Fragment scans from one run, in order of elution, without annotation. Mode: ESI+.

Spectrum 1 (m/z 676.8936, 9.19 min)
strong (>30%): 117.090 133.085 253.155 342.238 370.234 483.317
medium (5-30%): 102.066 124.079 129.101 143.118 144.076 146.093 155.099 177.112 214.144 271.165 371.236 484.320

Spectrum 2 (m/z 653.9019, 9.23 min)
strong (>30%): 102.066 117.090 124.080 133.085 146.094 177.112
medium (5-30%): 99.079 115.074 144.076 155.098 166.090 168.107 175.133 188.103 199.125 221.138 225.123 342.202

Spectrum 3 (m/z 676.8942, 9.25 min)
strong (>30%): 253.155 271.165 342.239 370.234 483.318
medium (5-30%): 102.066 124.080 133.085 143.117 177.112 182.118 200.128 329.182 371.237 484.321 577.337 577.838 676.896

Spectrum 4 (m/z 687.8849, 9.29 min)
strong (>30%): 102.066 124.080 133.085 146.093 177.112
medium (5-30%): 99.079 117.090 144.076 155.098 157.122 166.090 168.107 199.125 221.139 253.154 271.165 370.233 687.884

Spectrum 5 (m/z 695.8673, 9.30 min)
strong (>30%): 102.066 124.080 133.085 146.093 177.112 695.870
medium (5-30%): 99.079 115.074 117.090 144.076 155.099 157.122 166.090 168.107 188.103 199.125 210.116 221.139

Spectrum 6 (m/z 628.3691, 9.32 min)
strong (>30%): 102.066 124.080 133.085 146.093 177.113
medium (5-30%): 99.079 117.090 144.076 155.099 166.090 168.107 188.103 199.125 221.138 232.130 253.154 335.126 370.233

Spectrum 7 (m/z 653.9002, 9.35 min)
strong (>30%): 124.080 133.085 177.113 225.123 243.134 314.207 342.202 455.286
medium (5-30%): 102.066 117.090 143.117 146.093 155.098 168.107 329.182 343.205 456.291 568.361

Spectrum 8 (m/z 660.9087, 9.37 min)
strong (>30%): 102.066 124.080 133.085 146.093 177.112 356.218
medium (5-30%): 117.090 129.101 144.076 155.098 166.090 168.107 221.138 225.124 342.203 342.239 370.234 469.300

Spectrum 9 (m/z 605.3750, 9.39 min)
strong (>30%): 102.066 124.080 133.085 146.093 177.112
medium (5-30%): 115.074 117.090 144.076 155.099 166.090 168.107 188.103 190.119 199.125 210.116 221.138 232.130 342.204

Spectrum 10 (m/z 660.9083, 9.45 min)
strong (>30%): 328.223 356.217 469.302
medium (5-30%): 129.101 172.133 182.117 187.108 200.128 239.139 257.150 270.181 329.182 329.225 357.220 470.305 561.350 561.852 660.909

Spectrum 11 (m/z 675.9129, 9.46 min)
strong (>30%): 265.086 293.080 339.122 356.218
medium (5-30%): 129.101 187.039 203.085 219.080 231.080 239.139 247.075 259.112 266.089 294.084 328.223 340.126 469.301 671.900

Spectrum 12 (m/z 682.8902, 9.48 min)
strong (>30%): 682.891
medium (5-30%): 265.086 339.122 340.126 356.218 679.884 680.385 680.886
weak (<5%): 129.101 133.085 239.139 266.089 293.080 294.084 328.222 357.220 370.234 469.301

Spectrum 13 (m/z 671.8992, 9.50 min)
strong (>30%): 102.066 124.080 129.102 133.085 177.112 200.128 265.086 293.080 328.223 339.122 356.218 469.301 572.342 671.900
medium (5-30%): 117.090 146.093 239.139 572.843

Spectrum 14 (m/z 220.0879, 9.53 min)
strong (>30%): 191.085 192.091
medium (5-30%): 165.070 189.070 190.077
weak (<5%): 193.096

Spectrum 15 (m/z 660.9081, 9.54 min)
strong (>30%): 253.155 328.223 356.218 370.234 469.302
medium (5-30%): 124.079 129.101 133.085 172.133 177.112 200.128 239.139 271.165 329.181 357.221 470.305 561.350 561.852

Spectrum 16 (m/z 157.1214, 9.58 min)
strong (>30%): 115.053 116.061 127.053 144.057 155.059
medium (5-30%): 105.045 117.065 126.046 128.060 129.045 129.069 145.063
weak (<5%): 97.076 103.052 114.045

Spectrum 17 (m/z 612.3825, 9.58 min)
strong (>30%): 129.101 133.085 189.054 243.182 280.109 381.042 610.490
medium (5-30%): 102.066 124.080 155.098 177.111 239.139 252.115 281.114 328.223 356.219 399.052 469.303

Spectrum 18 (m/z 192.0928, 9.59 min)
strong (>30%): 165.070 189.070 190.076 192.092
medium (5-30%): 115.053 152.061 166.073

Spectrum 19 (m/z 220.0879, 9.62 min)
strong (>30%): 191.085 192.092
medium (5-30%): 165.070 189.070 190.077 193.096

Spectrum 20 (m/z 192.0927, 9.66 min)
strong (>30%): 165.070 189.069 190.077 192.092
medium (5-30%): 115.053 152.061 166.074
weak (<5%): 142.040 164.061 188.064

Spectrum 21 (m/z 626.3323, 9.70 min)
strong (>30%): 626.333
medium (5-30%): 102.066 117.090 124.080 133.085 146.093 177.112
weak (<5%): 99.079 115.074 131.069 144.076 155.098 166.090 168.106 188.102 221.138 253.153 598.337

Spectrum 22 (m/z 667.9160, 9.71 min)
strong (>30%): 102.066 117.090 124.079 133.085 146.093 177.112 253.155 370.234
medium (5-30%): 144.076 155.098 168.107 199.125 221.139 271.165 342.238 356.218 469.302 483.316

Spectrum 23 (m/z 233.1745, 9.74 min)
strong (>30%): 191.086 192.091 202.079 203.085 220.087
medium (5-30%): 97.988 113.963 115.053 116.969 118.966 126.967 142.041 165.070 189.053 190.076 204.090 219.082 231.078

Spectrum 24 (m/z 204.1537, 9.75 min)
strong (>30%): 127.054 155.060 165.070 178.078 189.071 190.078 191.083 192.091 202.078
medium (5-30%): 105.068 114.045 115.052 126.046 128.061 142.040 145.063 156.064 179.081

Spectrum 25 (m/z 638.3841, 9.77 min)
strong (>30%): 102.066 124.080 133.085 177.112
medium (5-30%): 99.079 115.074 117.090 131.070 134.088 144.076 146.093 155.098 157.122 166.090 168.108 188.103 210.116 221.139

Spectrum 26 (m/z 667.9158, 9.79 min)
strong (>30%): 133.085 342.239 370.233 483.317
medium (5-30%): 102.066 117.090 124.079 129.101 146.093 177.112 186.149 214.144 253.154 271.165 329.182 371.237 484.321 561.351

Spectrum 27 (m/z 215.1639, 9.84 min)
strong (>30%): 191.086
medium (5-30%): 97.006 105.069 142.041 165.070 189.070 190.076 191.111 192.093
weak (<5%): 98.059 114.046 115.052 116.060 137.032 143.048 183.150 190.109 202.079

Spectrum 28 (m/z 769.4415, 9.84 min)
strong (>30%): 102.066 117.090 124.080 133.085 146.093 177.112 396.217
medium (5-30%): 99.079 113.058 115.074 131.068 144.077 155.098 166.091 168.106 188.103 210.117 638.866

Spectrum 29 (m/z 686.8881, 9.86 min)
strong (>30%): 102.066 124.080 133.085 146.093 177.112 686.892
medium (5-30%): 117.090 144.076 155.098 166.090 168.107 175.132 188.103 199.125 221.138 265.164 267.171 384.248

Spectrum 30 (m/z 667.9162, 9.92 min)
strong (>30%): 102.066 117.090 124.080 133.085 146.093 177.112 356.217 370.233 469.302
medium (5-30%): 129.101 144.076 155.098 166.090 168.107 221.138 239.139 328.222 483.316

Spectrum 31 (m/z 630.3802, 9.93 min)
strong (>30%): 102.066 124.080 133.085 146.093 177.112
medium (5-30%): 117.090 144.076 155.098 159.093 166.090 188.103 196.132 213.160 227.175 267.170 300.170 301.173 384.248

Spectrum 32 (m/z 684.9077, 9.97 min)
strong (>30%): 102.066 124.080 133.085 177.112 253.154 271.165 342.238 370.233 483.317
medium (5-30%): 117.090 143.117 144.076 146.093 155.099 221.138 371.237 384.249 585.350

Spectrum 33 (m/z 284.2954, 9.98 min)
strong (>30%): 191.085 192.093 220.088
medium (5-30%): 105.032 115.053 190.077 193.097 202.078 203.085 204.092 205.101 219.080 221.092 235.111
weak (<5%): 142.040 155.059 178.078

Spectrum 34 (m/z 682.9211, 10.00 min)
strong (>30%): 133.085 182.118 253.154 271.165 370.234
medium (5-30%): 102.066 117.090 124.079 143.117 146.094 172.133 177.112 187.108 254.157 329.182 342.239 371.236 483.318

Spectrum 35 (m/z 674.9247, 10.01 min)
strong (>30%): 102.066 124.079 133.085 146.093 177.112
medium (5-30%): 99.079 115.074 117.090 144.077 155.098 157.122 166.090 168.106 188.103 199.125 221.138 370.233 483.318

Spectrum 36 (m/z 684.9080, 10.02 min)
strong (>30%): 133.085 253.154 271.165 370.233 483.317
medium (5-30%): 102.066 117.090 124.079 143.117 146.093 177.112 182.117 200.128 342.239 371.236 484.321 585.351 585.851

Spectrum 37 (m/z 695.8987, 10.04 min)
strong (>30%): 102.066 124.080 133.085 146.093 177.112 695.896
medium (5-30%): 99.079 117.090 144.076 155.099 166.090 168.107 199.125 221.138 253.155 271.165 370.233 693.902

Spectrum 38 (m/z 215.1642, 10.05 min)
strong (>30%): 191.086 192.094
medium (5-30%): 98.058 100.023 105.066 115.053 118.028 137.061 138.126 142.039 158.075 165.071 185.068 185.102 188.876 189.070 190.079 204.096

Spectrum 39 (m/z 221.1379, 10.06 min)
strong (>30%): 191.086 192.091
medium (5-30%): 103.053 105.043 105.069 127.053 131.949 142.040 162.089 165.071 190.078 193.095 202.077 203.083 204.092 219.081
weak (<5%): 115.050 189.073

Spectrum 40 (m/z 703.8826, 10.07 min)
strong (>30%): 102.066 117.090 124.080 133.085 146.093 177.112 703.884
medium (5-30%): 99.079 115.074 144.076 155.098 166.090 168.107 188.103 190.119 199.125 210.116 221.138

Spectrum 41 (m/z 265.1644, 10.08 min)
strong (>30%): 98.982 105.069 183.091 191.084 192.092 193.096 203.083 220.088
medium (5-30%): 112.964 115.052 126.090 128.061 135.115 156.080 184.096 190.078 202.080 209.113

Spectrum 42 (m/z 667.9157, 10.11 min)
strong (>30%): 253.154 271.165 370.233 483.317
medium (5-30%): 124.079 133.085 143.117 177.112 182.117 200.128 254.158 329.181 342.238 371.237 484.319 568.358 568.860 667.918

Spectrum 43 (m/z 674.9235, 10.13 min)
strong (>30%): 102.066 124.080 133.085 146.093 177.112 253.154 356.254 370.233 384.249 497.331
medium (5-30%): 117.090 143.118 155.098 214.144 221.138 271.165 483.317 568.359

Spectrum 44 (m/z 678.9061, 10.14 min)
strong (>30%): 102.066 124.080 133.085 146.093 177.112 253.155 370.234 384.250 483.317 678.905
medium (5-30%): 117.090 143.117 214.144 221.139 271.165 342.239 356.254 497.333

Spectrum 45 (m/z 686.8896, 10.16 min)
strong (>30%): 102.066 124.080 133.085 146.093 177.112 686.892
medium (5-30%): 117.090 144.076 155.098 166.090 168.107 188.103 190.120 199.125 221.139 253.154 370.235 384.248

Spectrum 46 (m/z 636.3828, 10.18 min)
strong (>30%): 102.066 124.080 133.085 146.093 177.112
medium (5-30%): 99.079 108.084 115.074 117.090 144.076 155.098 166.091 168.107 188.103 190.121 199.126 221.138 243.151

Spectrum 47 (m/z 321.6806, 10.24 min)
strong (>30%): 295.682 296.183 304.687 305.189 313.692 314.191 314.693 321.683
medium (5-30%): 197.100 239.139 274.153 276.148 282.177 283.156 291.182 305.691 312.679 313.178

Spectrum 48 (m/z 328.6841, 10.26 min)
strong (>30%): 120.079 303.669 312.676 321.680
medium (5-30%): 105.067 196.087 205.095 225.143 226.111 239.141 247.127 282.144 282.181 292.173 304.172 314.687 322.184 323.192

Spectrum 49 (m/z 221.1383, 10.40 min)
strong (>30%): 191.086 192.091
medium (5-30%): 96.934 97.098 97.991 103.052 105.068 114.048 116.053 128.961 136.166 165.071 189.069 190.078 193.097 202.078 203.084 204.094

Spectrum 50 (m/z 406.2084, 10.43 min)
strong (>30%): 95.083 134.027
medium (5-30%): 95.099 97.063 97.100 104.053 109.098 114.089 123.116 135.029 150.057 165.166 182.030 182.092 388.198
weak (<5%): 110.103 136.022 223.134

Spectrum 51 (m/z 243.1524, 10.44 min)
strong (>30%): 105.069
medium (5-30%): 103.052 106.071 120.080 122.096
weak (<5%): 105.046 154.071 176.114

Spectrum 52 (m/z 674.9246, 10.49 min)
strong (>30%): 102.066 124.080 133.085 146.093 177.112 267.170 285.181 384.249 497.333
medium (5-30%): 117.090 144.076 155.098 168.107 221.139 253.154 356.254 385.253 568.358

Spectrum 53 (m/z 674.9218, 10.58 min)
strong (>30%): 102.066 124.080 133.085 146.093 177.112 384.249
medium (5-30%): 117.090 144.076 155.098 168.107 199.125 221.138 253.154 267.171 271.165 285.181 370.234 497.333

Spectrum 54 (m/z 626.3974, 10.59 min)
strong (>30%): 102.066 124.080 133.085 146.093 177.112
medium (5-30%): 117.090 144.076 155.098 166.090 168.107 199.125 221.139 232.129 267.170 285.181 384.249 497.333 622.391

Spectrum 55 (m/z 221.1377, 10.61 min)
strong (>30%): 191.085
medium (5-30%): 95.048 95.085 97.100 103.053 105.035 105.069 106.075 107.048 115.053 137.025 165.069 176.092 189.070 190.079 192.091 193.097 219.081

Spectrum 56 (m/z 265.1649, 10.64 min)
strong (>30%): 95.084 105.068 183.090 191.084 192.092 220.086 224.241
medium (5-30%): 109.100 125.985 129.068 153.994 155.071 156.079 193.096 202.078 203.086 219.077 261.137

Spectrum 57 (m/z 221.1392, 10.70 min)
strong (>30%): 191.086 192.092
medium (5-30%): 103.054 105.069 115.055 121.100 137.058 150.004 154.073 155.113 162.030 165.067 184.174 189.070 190.079 190.097 193.097 206.153

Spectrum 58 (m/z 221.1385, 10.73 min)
strong (>30%): 191.085 192.091
medium (5-30%): 103.053 105.068 107.047 115.054 121.100 138.978 146.062 157.037 158.049 160.957 178.077 189.072 190.077 193.101 203.088 204.092

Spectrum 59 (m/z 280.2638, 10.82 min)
strong (>30%): 191.086 192.093 203.085 220.088
medium (5-30%): 95.084 105.032 109.100 115.054 142.041 190.078 193.098 202.077 204.092 205.101 219.082 221.092 235.112 238.252

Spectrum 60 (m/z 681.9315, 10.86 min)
strong (>30%): 102.066 124.080 133.085 146.093 177.112
medium (5-30%): 108.085 115.074 117.090 131.069 144.076 155.098 166.090 168.107 188.103 190.120 199.125 221.138 265.165

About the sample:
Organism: Photorhabdus or Xenorhabdus
Instrument: impact
Preparation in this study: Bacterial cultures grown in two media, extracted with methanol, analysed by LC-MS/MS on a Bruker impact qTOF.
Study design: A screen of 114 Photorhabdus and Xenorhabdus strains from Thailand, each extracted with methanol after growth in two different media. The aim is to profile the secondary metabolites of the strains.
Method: Bruker impact qTOF LC-MS/MS
Material: bacterial culture extract
Extract: methanol
Data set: PhotoXeno Thai screen
